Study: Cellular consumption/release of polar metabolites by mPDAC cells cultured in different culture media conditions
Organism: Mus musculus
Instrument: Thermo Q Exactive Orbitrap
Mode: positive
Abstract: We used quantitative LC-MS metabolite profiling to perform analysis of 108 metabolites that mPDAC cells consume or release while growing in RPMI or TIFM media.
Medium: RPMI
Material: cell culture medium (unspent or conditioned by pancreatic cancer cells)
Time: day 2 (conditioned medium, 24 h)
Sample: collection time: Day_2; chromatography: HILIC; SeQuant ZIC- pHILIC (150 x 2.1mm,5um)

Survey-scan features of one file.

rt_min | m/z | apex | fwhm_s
6.61 | 133.100 | 1.9e6 | 14
6.61 | 343.190 | 1.7e6 | 14
6.61 | 124.087 | 1.0e6 | 243
6.65 | 132.107 | 4.1e6 | 17
6.65 | 132.118 | 1.2e6 | 14
6.65 | 74.097 | 7.1e5 | 39
6.67 | 404.171 | 2.4e6 | 12
6.69 | 141.034 | 2.3e7 | 15
6.69 | 273.077 | 1.4e7 | 15
6.69 | 312.112 | 6.9e6 | 25
6.69 | 132.098 | 3.5e6 | 13
6.69 | 140.037 | 7.9e5 | 17
6.71 | 295.059 | 3.9e6 | 14
6.71 | 294.101 | 1.3e6 | 24
6.71 | 336.085 | 1.1e6 | 15
6.77 | 104.053 | 7.8e5 | 7
6.79 | 133.106 | 9.2e6 | 6
6.81 | 150.052 | 7.9e5 | 17
6.87 | 150.053 | 1.2e6 | 14
6.89 | 133.032 | 2.4e7 | 18
6.91 | 150.059 | 1.7e8 | 18
6.91 | 155.075 | 2.5e6 | 17
6.93 | 205.098 | 2.1e7 | 20
6.93 | 104.053 | 1.5e6 | 13
6.93 | 151.058 | 1.1e6 | 15
6.95 | 188.071 | 1.4e7 | 20
6.97 | 130.050 | 7.0e6 | 11
7.19 | 130.050 | 1.4e7 | 19
7.19 | 171.077 | 2.0e6 | 21
7.19 | 234.078 | 1.1e6 | 27
7.21 | 135.067 | 2.3e6 | 20
7.23 | 104.071 | 1.3e7 | 76
7.23 | 166.108 | 3.0e6 | 17
7.25 | 280.140 | 3.2e7 | 14
7.25 | 262.129 | 8.4e6 | 14
7.29 | 367.151 | 2.6e6 | 15
7.33 | 165.097 | 1.1e7 | 13
7.33 | 147.086 | 4.1e6 | 13
7.43 | 344.135 | 1.2e6 | 11
7.45 | 157.074 | 9.4e5 | 14
7.47 | 139.051 | 9.8e6 | 10
7.47 | 190.108 | 5.7e6 | 35
7.53 | 163.081 | 2.4e6 | 11
7.55 | 72.081 | 7.3e5 | 4
7.57 | 261.091 | 1.0e6 | 12
7.61 | 265.159 | 5.6e6 | 12
7.61 | 263.153 | 1.0e6 | 13
7.67 | 136.107 | 1.6e6 | 13
7.69 | 118.087 | 1.1e8 | 13
7.69 | 72.081 | 5.5e6 | 10
7.71 | 123.103 | 4.7e6 | 13
7.71 | 251.119 | 3.7e6 | 11
7.71 | 159.113 | 2.2e6 | 13
7.71 | 242.103 | 7.4e5 | 14
7.73 | 260.114 | 2.4e7 | 14
7.75 | 278.124 | 1.5e8 | 13
7.75 | 300.106 | 8.2e5 | 13
7.79 | 278.137 | 9.7e5 | 13
7.87 | 70.065 | 2.8e6 | 4
7.97 | 183.116 | 8.5e6 | 13
7.97 | 116.067 | 5.1e6 | 13
8.01 | 116.071 | 8.4e8 | 8
8.01 | 120.084 | 8.2e6 | 14
8.01 | 162.114 | 2.0e6 | 14
8.03 | 121.088 | 2.9e8 | 14
8.03 | 117.074 | 4.8e7 | 14
8.03 | 231.134 | 7.6e6 | 11
8.03 | 157.098 | 5.5e6 | 15
8.03 | 74.079 | 4.0e6 | 14
8.03 | 241.168 | 7.3e5 | 9
8.05 | 116.067 | 5.3e6 | 17
8.05 | 236.151 | 5.0e6 | 9
8.05 | 116.083 | 2.1e6 | 7
8.05 | 327.159 | 1.9e6 | 13
8.05 | 116.058 | 1.3e6 | 13
8.05 | 74.097 | 7.4e5 | 181
8.07 | 70.065 | 1.7e7 | 14
8.07 | 116.065 | 1.9e6 | 13
8.07 | 116.060 | 1.1e6 | 13
8.07 | 116.062 | 1.0e6 | 12
8.07 | 121.082 | 7.2e5 | 17
8.09 | 122.081 | 1.4e7 | 17
8.09 | 116.082 | 1.3e6 | 8
8.09 | 116.089 | 1.2e6 | 8
8.09 | 116.104 | 7.0e5 | 6
8.12 | 438.228 | 1.7e6 | 9
8.14 | 197.151 | 1.2e6 | 14
8.14 | 139.098 | 8.9e5 | 13
8.16 | 158.093 | 2.1e6 | 16
8.16 | 509.222 | 1.1e6 | 9
8.18 | 345.146 | 1.9e7 | 11
8.18 | 344.150 | 4.0e6 | 11
8.18 | 105.043 | 2.5e6 | 15
8.18 | 323.164 | 2.3e6 | 12
8.18 | 510.218 | 2.1e6 | 9
8.18 | 339.195 | 1.6e6 | 12
8.18 | 504.239 | 1.4e6 | 9
8.18 | 175.120 | 1.3e6 | 14
8.18 | 361.120 | 1.1e6 | 9
8.20 | 180.075 | 3.4e7 | 13
8.20 | 340.191 | 8.0e6 | 12
8.20 | 136.076 | 5.5e6 | 15
8.20 | 165.055 | 5.0e6 | 14
8.20 | 279.093 | 1.6e6 | 20
8.20 | 155.093 | 1.3e6 | 18
8.20 | 179.072 | 1.0e6 | 12
8.20 | 123.044 | 8.0e5 | 14
8.20 | 122.072 | 6.7e5 | 13
8.22 | 182.082 | 5.2e7 | 14
8.22 | 234.078 | 4.0e6 | 16
8.22 | 221.102 | 1.6e6 | 13
8.22 | 223.108 | 9.6e5 | 13
8.22 | 147.044 | 9.6e5 | 14
8.24 | 104.071 | 1.5e7 | 12
8.24 | 191.112 | 8.8e5 | 19
8.28 | 284.049 | 1.8e6 | 20
8.28 | 326.124 | 1.0e6 | 15
8.28 | 366.117 | 1.0e6 | 14
8.30 | 344.135 | 9.1e6 | 15
8.46 | 221.126 | 6.7e5 | 16
8.48 | 148.043 | 1.1e6 | 12
8.48 | 162.113 | 7.3e5 | 12
8.62 | 106.087 | 1.4e6 | 6
8.62 | 399.177 | 1.0e6 | 13
8.64 | 194.118 | 1.5e6 | 276
8.66 | 104.071 | 1.5e7 | 28
8.68 | 171.071 | 2.0e7 | 12
8.68 | 193.053 | 7.6e5 | 11
8.70 | 166.054 | 7.0e6 | 13
8.70 | 328.107 | 1.6e6 | 13
8.70 | 274.093 | 1.3e6 | 14
8.70 | 154.044 | 1.1e6 | 12
8.72 | 108.084 | 1.5e6 | 12
8.72 | 314.085 | 1.2e6 | 14
8.78 | 106.087 | 2.6e6 | 15
8.80 | 235.121 | 1.6e6 | 12
8.86 | 180.087 | 1.1e6 | 11
9.04 | 282.119 | 2.6e6 | 21
9.14 | 713.068 | 1.7e6 | 13
9.14 | 711.071 | 1.3e6 | 13
9.14 | 717.062 | 7.3e5 | 13
9.22 | 180.108 | 2.6e6 | 18
9.22 | 174.088 | 2.0e6 | 19
9.24 | 294.119 | 5.7e6 | 9
9.24 | 302.072 | 1.5e6 | 37
9.24 | 276.109 | 1.1e6 | 8
9.24 | 219.098 | 8.0e5 | 8
9.26 | 137.083 | 1.4e7 | 9
9.26 | 119.072 | 7.5e5 | 9
9.28 | 318.130 | 6.6e6 | 12
9.28 | 124.079 | 5.8e6 | 5
9.28 | 110.071 | 8.3e5 | 4
9.30 | 148.118 | 1.7e7 | 14
9.30 | 130.107 | 2.8e6 | 13
9.32 | 102.055 | 1.9e6 | 6
9.34 | 120.066 | 5.8e7 | 12
9.34 | 104.071 | 1.0e7 | 16
9.34 | 124.079 | 7.9e6 | 7
9.34 | 74.060 | 1.2e6 | 12
9.34 | 156.069 | 7.9e5 | 12
9.36 | 162.091 | 7.4e5 | 7
9.38 | 102.055 | 1.6e6 | 6
9.40 | 156.077 | 2.8e8 | 13
9.40 | 162.097 | 9.6e7 | 14
9.40 | 157.074 | 2.8e6 | 15
9.40 | 163.094 | 1.0e6 | 13
9.42 | 161.094 | 3.8e6 | 13
9.42 | 110.072 | 3.1e6 | 14
9.42 | 178.059 | 1.3e6 | 15
9.44 | 115.088 | 2.1e6 | 14
9.46 | 93.065 | 3.7e6 | 4
9.46 | 132.077 | 3.1e6 | 5
9.46 | 156.070 | 1.9e6 | 18
9.46 | 132.060 | 1.7e6 | 6
9.46 | 199.111 | 1.0e6 | 13
9.48 | 90.055 | 5.2e6 | 5
9.48 | 301.172 | 3.6e6 | 13
9.48 | 288.120 | 1.1e6 | 12
9.48 | 132.050 | 8.0e5 | 8
9.48 | 370.111 | 7.6e5 | 13
9.50 | 266.138 | 5.3e7 | 13
9.50 | 258.111 | 1.5e7 | 13
9.50 | 265.134 | 2.8e6 | 13
9.50 | 132.060 | 2.3e6 | 13
9.52 | 132.076 | 5.6e6 | 6
9.56 | 132.066 | 4.6e8 | 13
9.56 | 133.069 | 2.5e7 | 13
9.56 | 86.060 | 2.3e6 | 14
9.56 | 343.154 | 9.9e5 | 14
9.56 | 246.170 | 7.5e5 | 14
9.58 | 309.130 | 5.4e7 | 14
9.58 | 83.061 | 1.4e6 | 64
9.60 | 93.065 | 2.4e7 | 12
9.60 | 90.055 | 1.4e7 | 11
9.60 | 132.061 | 3.9e6 | 12
9.60 | 132.070 | 2.2e6 | 12
9.60 | 194.085 | 1.5e6 | 35
9.60 | 133.063 | 1.4e6 | 13
9.60 | 132.073 | 1.1e6 | 15
9.60 | 132.050 | 7.7e5 | 12
